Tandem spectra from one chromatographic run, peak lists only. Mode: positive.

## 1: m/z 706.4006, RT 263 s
# Ion m/z,Relative [%]
88.1118,16
184.0733,6
211.1306,1
277.2095,2
301.1427,5
302.1415,5
316.1839,5
316.2055,1
336.1318,2
369.3474,2
413.2674,13
414.2763,1
427.2859,9
428.2743,3
428.2904,10
439.3500,2
453.3614,2
522.8760,2
541.0135,2
591.4816,2
591.5704,7
644.1096,2
644.1766,3
644.2303,3
646.1497,2
646.1866,7
648.1608,5
660.1445,3
662.8987,2
671.3635,1
671.3940,4
678.1865,2
689.4949,8
689.5896,2
689.7121,2
706.4042,100

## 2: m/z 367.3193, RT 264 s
# Ion m/z,Relative [%]
88.0776,2
88.1131,100
89.1164,34
322.3091,6
367.3171,77

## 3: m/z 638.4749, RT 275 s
# Ion m/z,Relative [%]
301.1414,34
377.0922,3
621.3109,100
638.4750,6

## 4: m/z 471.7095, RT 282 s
# Ion m/z,Relative [%]
88.1137,6
270.2314,16
270.2495,53
271.2476,100
405.3727,39
417.1592,13

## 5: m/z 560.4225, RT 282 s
# Ion m/z,Relative [%]
88.1128,30
165.0923,1
525.4119,1
560.4181,100

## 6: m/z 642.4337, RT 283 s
# Ion m/z,Relative [%]
119.0848,2
385.2962,3
456.1291,2
505.3471,4
511.1924,3
512.1938,8
513.1972,11
568.2510,5
569.2573,13
624.3147,3
625.3215,100
625.4114,12
642.4371,9

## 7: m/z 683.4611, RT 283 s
# Ion m/z,Relative [%]
454.1328,3
509.1900,2
510.1908,8
511.1905,10
566.2486,5
567.2506,14
621.3120,4
622.3156,19
623.3167,100
643.2875,10

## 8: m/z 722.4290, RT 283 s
# Ion m/z,Relative [%]
102.1283,28
509.1834,8
565.2452,6
621.3094,100
722.4239,79

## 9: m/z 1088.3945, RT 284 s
# Ion m/z,Relative [%]
467.2516,16
467.3139,3
468.2415,7
468.2588,10
616.1733,100
621.3046,3
643.2932,26
644.2871,14
644.3090,8
1026.1969,3
1028.5358,3
1088.3846,45

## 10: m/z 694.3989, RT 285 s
# Ion m/z,Relative [%]
74.0985,10
579.5352,31
621.3115,3
677.5055,1
694.3986,100

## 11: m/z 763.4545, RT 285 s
# Ion m/z,Relative [%]
143.1177,11
143.1541,100
621.3120,5
643.2903,8
703.2997,30
704.3081,2
721.2947,2
721.3239,6
722.2634,2
763.4522,47

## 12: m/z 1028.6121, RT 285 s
# Ion m/z,Relative [%]
391.2846,2
509.1878,3
565.2438,8
621.3101,100
638.3367,41
1028.6118,18

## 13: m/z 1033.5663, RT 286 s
# Ion m/z,Relative [%]
413.2661,37
643.2917,78
1033.5718,100

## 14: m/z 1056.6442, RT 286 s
# Ion m/z,Relative [%]
419.3136,2
509.1815,3
565.2510,7
621.3082,100
638.3376,43
1056.6503,28

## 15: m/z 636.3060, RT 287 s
# Ion m/z,Relative [%]
219.1731,31
509.1780,20
565.2470,4
619.2872,55
619.4689,11
619.5040,18
621.2960,100
621.3469,4
636.3004,49

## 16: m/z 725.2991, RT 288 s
# Ion m/z,Relative [%]
102.1292,2
622.3127,3
623.3190,5
624.3195,11
643.2920,100
684.2349,5
725.2925,58

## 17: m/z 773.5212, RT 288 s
# Ion m/z,Relative [%]
152.0704,3
152.1182,4
153.0643,11
153.1036,9
153.1402,50
184.0736,98
185.0819,6
191.1428,22
219.1756,100
298.2715,4
413.2644,4
621.3135,10
622.3187,23
643.2597,4
643.2722,4
643.3052,6
755.5443,4
756.5042,33

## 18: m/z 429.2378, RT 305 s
# Ion m/z,Relative [%]
59.0640,1
88.1123,1
89.1213,1
165.0906,12
175.1096,1
177.0906,1
205.1261,1
219.1384,1
383.3271,1
383.3468,1
385.0163,1
429.2401,100

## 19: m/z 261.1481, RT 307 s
# Ion m/z,Relative [%]
98.9750,100
99.9774,91
139.9963,22
140.0034,7
141.0051,89
158.9996,63
159.0397,24
160.0048,79
244.1178,29

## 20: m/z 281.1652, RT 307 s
# Ion m/z,Relative [%]
121.0291,3
122.0305,3
149.0237,61
150.0270,79
151.0285,100
205.0881,4
206.0876,10
207.0913,15
281.1677,29

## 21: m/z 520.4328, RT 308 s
# Ion m/z,Relative [%]
88.1146,76
102.1330,4
129.1006,3
133.0870,3
184.0734,14
347.2454,5
414.2688,6
447.2840,10
502.3364,2
502.3579,2
503.2876,2
503.3037,18
503.3283,22
503.3414,5
503.4293,6
520.4350,100

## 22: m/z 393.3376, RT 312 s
# Ion m/z,Relative [%]
57.0721,3
71.0870,6
113.1313,6
114.1360,3
122.0340,2
149.0231,100
150.0259,91
151.0280,53
167.0359,10
168.0359,15
169.0388,9
263.1553,3
279.1598,3
280.1602,12
281.1660,18
310.1456,2

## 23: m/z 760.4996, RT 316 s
# Ion m/z,Relative [%]
59.0628,3
184.0731,24
185.0756,4
308.2957,5
309.2975,5
337.2740,2
338.2751,2
701.5599,9
702.5619,100
743.5424,13

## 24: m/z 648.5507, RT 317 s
# Ion m/z,Relative [%]
159.1183,3
319.2462,4
337.2509,13
355.2624,72
373.2730,92
391.2838,100
509.3358,5
509.8330,3
613.4545,2
613.5170,3
631.5276,16
631.5681,3
648.5534,62

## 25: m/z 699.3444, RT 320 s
# Ion m/z,Relative [%]
262.2568,3
421.3429,9
519.5027,4
522.1260,7
522.1514,7
551.1913,3
579.5393,11
580.1575,3
594.1697,9
595.1511,18
595.1802,2
601.5176,9
601.5282,2
638.1672,18
639.1572,100
640.4635,3
657.1683,15
682.3843,27

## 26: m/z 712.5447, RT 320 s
# Ion m/z,Relative [%]
184.0733,32
500.4641,3
518.5059,2
540.4761,20
541.4781,5
664.4695,35
665.4689,3
683.0210,2
683.5652,3
701.5571,100
702.5596,8
702.5933,4

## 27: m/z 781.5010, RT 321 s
# Ion m/z,Relative [%]
184.0724,1
540.4523,1
540.4775,4
664.4694,10
664.5117,1
723.5419,39
731.5151,1
781.4988,100

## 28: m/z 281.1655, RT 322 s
# Ion m/z,Relative [%]
121.0283,4
122.0336,5
123.0325,5
149.0228,57
150.0264,66
151.0287,100
205.0888,2
206.0883,7
207.0899,18
281.1632,20

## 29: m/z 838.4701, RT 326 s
# Ion m/z,Relative [%]
184.0738,11
431.3432,4
431.3646,3
578.5040,3
723.5521,3
778.5511,3
779.4902,3
779.5458,2
780.5540,100
800.5272,5
821.5520,3
821.6315,3

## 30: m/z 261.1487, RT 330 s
# Ion m/z,Relative [%]
98.9755,100
98.9897,33
99.9864,13
116.9825,21
124.0817,7
141.0003,39
158.9928,58
159.0292,17
159.9990,81
160.0356,59
202.1297,9
220.0374,10

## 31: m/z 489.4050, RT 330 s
# Ion m/z,Relative [%]
59.0631,11
165.0894,2
211.0962,1
317.1063,2
327.2528,3
429.3626,4
431.3422,2
431.3657,5
431.3919,2
489.4029,100

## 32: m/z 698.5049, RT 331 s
# Ion m/z,Relative [%]
367.3260,5
385.3505,3
521.1310,9
533.3757,2
579.1438,5
594.1675,31
638.1549,100
639.1649,11
653.4339,3
656.1544,11
656.1845,8
698.5006,70

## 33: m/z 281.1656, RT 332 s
# Ion m/z,Relative [%]
121.0280,4
122.0317,3
123.0335,3
149.0233,62
150.0263,82
151.0279,100
205.0819,5
206.0872,12
207.0904,21
281.1625,27

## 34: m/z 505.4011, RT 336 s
# Ion m/z,Relative [%]
59.0623,24
115.0853,3
138.0638,1
209.0856,2
219.1675,2
219.1781,2
227.1859,2
391.2877,5
392.2910,4
404.3619,2
447.3808,25
470.3739,7
505.4069,100

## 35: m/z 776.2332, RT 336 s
# Ion m/z,Relative [%]
184.0723,8
223.0642,4
267.0011,3
281.0496,8
297.0804,3
341.0177,7
355.0694,22
371.1009,23
429.0894,14
445.1184,17
503.1035,10
519.1343,3
571.4644,3
593.4540,41
717.4452,43
730.5270,4
731.5550,2
741.1959,11
749.5457,2
776.2313,100

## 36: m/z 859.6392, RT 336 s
# Ion m/z,Relative [%]
59.0639,2
413.2653,100
469.3571,20
741.5424,4
802.5388,2
843.4950,2

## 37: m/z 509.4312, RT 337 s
# Ion m/z,Relative [%]
57.0717,1
59.0624,31
119.0284,6
165.0916,4
177.0912,2
179.1113,1
251.1669,2
279.1946,3
293.2096,5
301.1373,2
301.1513,3
321.2451,1
391.3041,1
409.3351,1
449.3876,1
451.3777,19
451.4000,1
491.4501,1
509.4338,100

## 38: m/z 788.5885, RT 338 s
# Ion m/z,Relative [%]
184.0724,12
577.5031,4
730.5369,100
788.5813,58

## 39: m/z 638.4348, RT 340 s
# Ion m/z,Relative [%]
88.1120,19
223.0494,2
271.2041,2
279.1174,2
335.1801,3
453.1273,4
509.1805,16
565.2498,13
621.3092,77
638.4323,100

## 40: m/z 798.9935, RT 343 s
# Ion m/z,Relative [%]
149.0199,20
149.0283,4
184.0741,98
219.1796,31
279.1582,14
391.2813,100
391.3021,27
392.2908,16
392.3181,7
476.3257,7
502.3448,4
600.4922,12
739.4271,40
740.4684,13
740.5501,13
756.5408,36
756.5800,7
778.5248,46
780.5759,5
794.5238,19

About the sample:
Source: Mus musculus
This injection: time: 16 weeks of age; treatment: high-fat diet; strain: C57BL/6; material: plasma
Dataset: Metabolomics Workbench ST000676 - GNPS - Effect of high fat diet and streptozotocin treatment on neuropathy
